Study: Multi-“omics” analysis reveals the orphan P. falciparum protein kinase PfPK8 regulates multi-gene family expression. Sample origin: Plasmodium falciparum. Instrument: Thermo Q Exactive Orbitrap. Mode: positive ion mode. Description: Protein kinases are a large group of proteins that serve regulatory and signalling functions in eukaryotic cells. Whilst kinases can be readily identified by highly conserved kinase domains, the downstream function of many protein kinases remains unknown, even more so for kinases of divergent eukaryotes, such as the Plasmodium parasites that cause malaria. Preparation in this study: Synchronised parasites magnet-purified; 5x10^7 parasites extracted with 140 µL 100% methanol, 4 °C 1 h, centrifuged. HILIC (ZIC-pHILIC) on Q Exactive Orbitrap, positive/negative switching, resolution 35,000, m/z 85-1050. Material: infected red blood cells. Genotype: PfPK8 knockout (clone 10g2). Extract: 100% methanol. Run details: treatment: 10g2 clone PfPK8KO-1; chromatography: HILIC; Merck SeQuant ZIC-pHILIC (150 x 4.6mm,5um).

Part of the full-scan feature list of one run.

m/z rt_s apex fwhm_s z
497.199 841 4.7e5 14 -
453.318 841 1.4e5 7 -
972.699 841 1.2e5 10 -
136.062 842 1.1e6 11 -
491.254 842 6.7e5 13 -
247.140 842 4.8e5 10 -
334.066 843 9.5e5 13 -
696.538 843 7.6e5 32 -
230.079 843 7.2e5 11 -
245.629 843 4.8e5 7 -
1125.741 843 3.7e5 10 -
456.209 843 3.6e5 27 -
284.222 843 3.1e5 18 -
136.057 843 2.6e5 10 -
107.911 843 2.4e5 10 -
462.349 843 1.6e5 12 -
173.092 843 1.4e5 13 -
332.519 844 9.1e5 7 -
1124.741 844 6.3e5 11 2
355.658 844 5.3e5 12 -
971.700 844 5.2e5 11 -
162.022 844 5.1e5 15 -
290.081 844 4.5e5 14 -
349.265 844 3.5e5 8 -
177.091 844 2.9e5 31 -
332.596 845 6.4e5 7 -
245.059 845 3.3e5 17 -
300.203 845 3.0e5 13 -
174.087 845 2.7e5 13 -
233.059 846 1.2e6 14 -
291.064 846 1.0e6 13 -
142.032 846 3.1e5 11 -
519.179 847 5.9e5 17 -
1100.268 847 2.9e5 7 2
946.727 847 2.7e5 10 -
312.091 847 2.6e5 7 -
338.182 848 1.1e6 15 1
710.311 848 7.0e5 14 -
439.193 848 4.5e5 11 -
340.304 848 3.9e5 4 -
